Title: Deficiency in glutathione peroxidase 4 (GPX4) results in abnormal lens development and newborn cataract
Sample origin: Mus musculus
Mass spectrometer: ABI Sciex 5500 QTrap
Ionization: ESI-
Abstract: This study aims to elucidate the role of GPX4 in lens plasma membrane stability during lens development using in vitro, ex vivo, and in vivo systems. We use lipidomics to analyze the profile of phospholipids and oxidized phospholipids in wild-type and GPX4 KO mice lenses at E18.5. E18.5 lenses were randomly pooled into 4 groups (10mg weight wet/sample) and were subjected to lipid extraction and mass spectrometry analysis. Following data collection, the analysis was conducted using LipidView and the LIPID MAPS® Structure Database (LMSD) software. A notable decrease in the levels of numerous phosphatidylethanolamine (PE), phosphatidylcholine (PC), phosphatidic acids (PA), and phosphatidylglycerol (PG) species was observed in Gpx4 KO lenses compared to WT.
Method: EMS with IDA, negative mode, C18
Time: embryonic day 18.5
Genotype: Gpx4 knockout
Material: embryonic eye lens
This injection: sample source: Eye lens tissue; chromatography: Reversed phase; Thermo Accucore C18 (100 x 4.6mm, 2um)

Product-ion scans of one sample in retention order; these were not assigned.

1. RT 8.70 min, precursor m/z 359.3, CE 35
(158.9 9)
(186.1 3)
(218.2 4)
(232.2 34)
(251.4 18)
(254.4 35)
(274.6 24)
(278.4 16)
(290.5 17)
(298.3 33)
(310.5 15)
(314.7 5)
(315.3 5)
(318.5 57)
(338.4 100)
(340.4 6)
(356.4 4)
(359.7 9)

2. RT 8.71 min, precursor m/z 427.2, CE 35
(200.2 7)
(210.4 41)
(234.1 6)
(248.3 6)
(256.3 2)
(260.4 22)
(283.3 4)
(297.1 21)
(298.1 3)
(302.5 29)
(304.2 5)
(306.5 30)
(316.4 10)
(318.2 14)
(319.0 14)
(322.4 35)
(324.3 4)
(324.9 3)
(326.4 32)
(328.2 6)
(338.4 32)
(340.2 8)
(342.5 23)
(346.4 72)
(358.4 44)
(362.1 10)
(366.5 100)
(367.4 2)
(368.2 15)
(380.9 26)
(386.4 53)
(388.3 2)
(406.4 72)
(408.6 22)
(424.8 4)

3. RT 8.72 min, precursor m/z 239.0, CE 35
(114.8 9)
(126.2 6)
(132.2 29)
(142.3 12)
(148.4 20)
(153.3 27)
(154.2 43)
(156.0 6)
(170.3 11)
(174.6 12)
(178.3 100)
(194.6 97)
(196.3 19)
(198.5 82)
(218.3 25)
(218.7 22)
(220.4 32)
(222.4 47)

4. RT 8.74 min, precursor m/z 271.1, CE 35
(110.1 8)
(146.3 33)
(154.3 29)
(166.4 39)
(182.3 32)
(183.0 12)
(186.3 100)
(186.9 10)
(188.2 17)
(190.4 33)
(204.3 63)
(206.4 41)
(207.2 8)
(208.8 21)
(210.3 90)
(222.5 56)
(224.4 41)
(226.3 45)
(230.4 73)
(242.1 7)
(250.5 62)
(251.0 10)
(271.4 39)

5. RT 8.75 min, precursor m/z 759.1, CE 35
(320.6 28)
(332.6 25)
(334.4 28)
(354.4 57)
(360.4 27)
(382.3 49)
(386.6 24)
(394.5 31)
(426.5 29)
(442.6 23)
(444.2 25)
(446.4 24)
(448.3 27)
(450.3 53)
(462.5 25)
(466.4 25)
(468.5 21)
(474.5 22)
(478.6 25)
(494.5 24)
(510.5 20)
(514.5 29)
(534.6 25)
(558.5 23)
(594.6 28)
(598.6 35)
(614.5 62)
(618.7 33)
(634.4 25)
(678.8 29)
(698.7 21)
(700.7 28)
(713.1 29)
(718.8 29)
(738.8 25)
(758.7 100)

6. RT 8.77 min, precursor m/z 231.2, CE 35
(142.3 3)
(146.4 10)
(162.4 3)
(182.3 13)
(184.4 38)
(186.3 14)
(190.3 31)
(191.4 14)
(210.4 100)
(212.3 3)

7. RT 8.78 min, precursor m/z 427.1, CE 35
(188.2 24)
(198.1 5)
(224.0 2)
(234.6 28)
(258.2 2)
(264.3 50)
(280.1 14)
(296.3 2)
(298.2 42)
(306.4 44)
(318.4 26)
(320.3 12)
(328.4 10)
(339.0 14)
(342.6 27)
(344.8 7)
(346.6 27)
(366.4 91)
(386.4 35)
(406.5 100)

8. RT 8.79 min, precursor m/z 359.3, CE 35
(144.1 21)
(162.1 7)
(170.1 10)
(171.2 24)
(185.7 23)
(204.2 4)
(232.2 11)
(254.5 31)
(270.2 16)
(274.3 33)
(278.3 22)
(298.2 40)
(316.3 11)
(318.5 74)
(338.5 100)
(339.8 13)
(359.5 94)

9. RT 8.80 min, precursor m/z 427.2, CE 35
(194.1 12)
(242.3 19)
(246.1 10)
(262.3 6)
(266.9 7)
(278.3 10)
(302.3 23)
(318.4 23)
(318.9 7)
(322.4 21)
(324.1 5)
(326.4 37)
(328.4 35)
(336.3 8)
(338.3 15)
(340.4 16)
(342.6 68)
(344.5 52)
(346.5 32)
(366.4 15)
(386.3 31)
(406.4 15)
(424.6 100)

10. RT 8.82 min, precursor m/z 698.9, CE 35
(340.4 23)
(360.4 25)
(372.5 21)
(376.5 24)
(380.5 29)
(386.4 32)
(390.5 23)
(396.4 19)
(406.3 20)
(410.5 32)
(424.3 19)
(430.3 21)
(436.6 20)
(446.6 20)
(450.4 26)
(454.3 26)
(464.6 24)
(468.4 19)
(474.4 22)
(484.4 25)
(494.3 31)
(496.5 20)
(498.5 26)
(502.7 26)
(514.7 27)
(518.4 23)
(534.5 37)
(554.5 34)
(578.5 36)
(598.5 26)
(610.7 23)
(618.5 40)
(638.6 54)
(658.6 19)
(678.6 46)
(698.7 100)

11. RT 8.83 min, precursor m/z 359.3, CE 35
(226.5 64)
(232.3 14)
(254.3 57)
(254.8 14)
(270.3 41)
(274.2 14)
(278.4 26)
(338.5 100)
(356.3 21)
(359.6 34)

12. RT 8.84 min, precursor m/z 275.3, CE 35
(110.3 10)
(120.2 11)
(136.5 7)
(142.2 17)
(160.2 12)
(166.2 2)
(166.5 13)
(170.4 51)
(186.5 19)
(190.3 23)
(192.7 12)
(203.6 5)
(206.2 9)
(210.0 17)
(214.1 50)
(228.2 7)
(230.3 11)
(231.5 7)
(232.2 52)
(234.3 19)
(246.5 28)
(254.4 100)
(256.2 2)
(257.0 7)
(275.3 9)

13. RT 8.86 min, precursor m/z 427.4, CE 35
(318.4 100)
(326.3 20)
(328.2 60)
(342.9 96)
(346.2 28)
(380.7 16)
(406.5 36)
(427.7 92)

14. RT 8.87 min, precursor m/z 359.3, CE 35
(232.3 3)
(250.1 6)
(254.3 15)
(259.2 8)
(260.2 9)
(276.5 16)
(298.3 18)
(302.3 2)
(310.4 13)
(318.2 6)
(318.7 5)
(338.3 19)
(342.6 22)
(356.5 100)

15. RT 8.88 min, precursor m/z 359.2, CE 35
(214.3 48)
(224.0 11)
(230.1 27)
(254.3 32)
(274.2 32)
(294.3 5)
(315.0 16)
(318.4 79)
(338.3 100)
(356.8 91)

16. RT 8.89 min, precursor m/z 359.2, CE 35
(216.2 6)
(232.4 13)
(234.0 6)
(254.6 25)
(274.4 15)
(276.3 34)
(312.7 14)
(318.4 25)
(318.8 3)
(342.6 21)
(356.5 100)

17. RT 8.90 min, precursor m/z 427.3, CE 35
(302.2 5)
(312.8 3)
(328.6 25)
(338.4 4)
(340.2 11)
(342.4 35)
(344.6 64)
(346.4 4)
(376.4 9)
(386.3 24)
(424.6 100)

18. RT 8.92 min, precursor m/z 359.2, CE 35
(180.2 2)
(206.2 17)
(232.2 3)
(234.3 14)
(252.3 3)
(254.2 45)
(274.4 22)
(278.3 15)
(294.3 2)
(298.4 100)
(310.4 40)
(315.8 2)
(318.3 90)
(338.4 55)
(342.5 32)
(344.0 5)
(356.7 19)

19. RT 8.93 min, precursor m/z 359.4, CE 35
(164.8 4)
(179.1 2)
(213.9 1)
(227.2 1)
(232.1 1)
(254.1 8)
(274.6 13)
(290.2 1)
(298.2 28)
(330.9 8)
(338.4 20)
(341.1 2)
(356.5 26)
(359.5 100)

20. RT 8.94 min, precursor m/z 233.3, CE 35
(116.3 50)
(124.4 47)
(172.2 58)
(184.0 37)
(186.0 26)
(186.5 90)
(188.2 79)
(192.4 76)
(204.3 100)
(212.4 47)
(214.0 37)
(214.6 50)
(215.4 71)

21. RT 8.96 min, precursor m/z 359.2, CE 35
(232.3 34)
(254.6 100)
(274.5 33)
(278.2 18)
(278.8 6)
(291.0 8)
(298.4 65)
(310.3 8)
(312.4 18)
(318.4 89)
(338.4 94)
(340.3 33)
(356.7 9)

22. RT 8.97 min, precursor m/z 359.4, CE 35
(222.1 15)
(232.1 18)
(254.7 46)
(276.2 3)
(296.2 6)
(298.2 11)
(312.7 17)
(316.3 17)
(318.4 16)
(338.3 16)
(342.8 4)
(356.5 16)
(359.7 100)

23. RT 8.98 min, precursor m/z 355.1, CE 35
(146.2 5)
(150.2 4)
(180.4 14)
(182.2 3)
(189.0 5)
(204.4 20)
(210.5 37)
(222.5 12)
(228.3 5)
(230.6 32)
(232.5 14)
(234.3 4)
(238.1 7)
(246.4 15)
(248.0 11)
(250.5 12)
(252.3 4)
(254.2 2)
(264.3 3)
(270.4 13)
(274.4 11)
(284.3 7)
(292.7 3)
(294.4 18)
(306.5 20)
(308.6 19)
(309.2 4)
(310.3 4)
(314.4 80)
(316.2 3)
(334.4 100)
(336.5 17)
(337.9 3)

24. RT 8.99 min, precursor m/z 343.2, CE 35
(146.4 8)
(180.5 6)
(190.2 9)
(192.1 3)
(198.3 4)
(212.5 4)
(214.5 11)
(216.4 5)
(222.4 5)
(229.8 7)
(238.3 8)
(239.4 8)
(240.4 27)
(241.8 6)
(254.4 9)
(256.3 6)
(258.2 14)
(262.4 5)
(282.5 27)
(294.3 10)
(296.5 11)
(297.2 5)
(298.0 3)
(302.5 57)
(314.3 10)
(322.4 100)
(324.2 9)

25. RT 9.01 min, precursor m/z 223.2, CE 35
(116.4 30)
(118.2 8)
(120.1 28)
(134.4 7)
(136.3 7)
(140.4 10)
(154.5 23)
(156.0 10)
(156.5 9)
(158.4 40)
(162.3 9)
(178.3 25)
(182.3 100)
(194.4 19)
(202.3 71)
(204.4 10)
(223.5 7)

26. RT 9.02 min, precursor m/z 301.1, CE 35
(148.2 17)
(154.8 13)
(156.3 28)
(168.4 11)
(172.5 14)
(174.0 5)
(176.3 42)
(180.2 3)
(192.2 6)
(192.9 3)
(194.3 12)
(196.4 45)
(197.0 6)
(198.3 96)
(216.0 10)
(216.4 15)
(218.2 7)
(220.4 26)
(232.3 53)
(234.8 13)
(236.3 18)
(238.2 13)
(240.4 65)
(252.2 22)
(254.6 35)
(257.3 8)
(260.4 100)
(261.2 10)
(262.2 4)
(280.3 82)
(282.1 8)

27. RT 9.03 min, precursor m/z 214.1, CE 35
(155.3 100)
(156.4 12)

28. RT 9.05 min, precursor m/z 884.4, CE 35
(222.5 2)
(297.7 12)
(302.6 8)
(303.7 6)
(304.2 2)
(309.5 1)
(312.3 3)
(416.0 2)
(416.7 40)
(417.6 32)
(438.8 3)
(454.5 1)
(494.3 2)
(528.1 1)
(538.5 4)
(550.6 2)
(551.3 3)
(558.3 1)
(578.8 13)
(579.7 11)
(597.9 6)
(600.6 2)
(601.8 4)
(619.8 3)
(640.5 3)
(697.5 2)
(804.6 1)
(864.0 1)
(884.2 100)

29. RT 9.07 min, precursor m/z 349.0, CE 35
(108.1 4)
(134.1 9)
(154.5 4)
(174.2 6)
(176.3 10)
(184.4 10)
(198.4 12)
(199.0 3)
(204.4 17)
(205.8 5)
(216.4 11)
(218.2 6)
(224.0 5)
(224.4 10)
(226.2 5)
(239.3 4)
(240.5 18)
(242.4 7)
(244.4 29)
(246.6 8)
(247.8 5)
(248.5 13)
(256.1 5)
(260.3 7)
(264.3 12)
(268.2 22)
(280.1 5)
(284.1 5)
(288.3 26)
(300.4 11)
(302.7 27)
(304.0 5)
(304.7 5)
(308.5 50)
(328.4 100)
(330.4 8)

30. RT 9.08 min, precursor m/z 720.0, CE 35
(226.5 22)
(281.4 53)
(282.3 60)
(302.7 36)
(330.5 27)
(332.2 18)
(334.1 36)
(338.5 24)
(368.4 18)
(376.2 16)
(382.4 27)
(402.3 16)
(407.4 27)
(413.7 38)
(415.6 51)
(427.4 31)
(442.4 31)
(449.5 20)
(455.8 87)
(472.7 27)
(475.5 38)
(479.4 16)
(515.6 22)
(523.6 27)
(531.4 40)
(533.5 24)
(551.7 22)
(562.7 18)
(579.6 27)
(591.4 53)
(619.6 56)
(652.6 18)
(659.7 100)
(679.6 44)
(699.7 27)
(720.1 22)
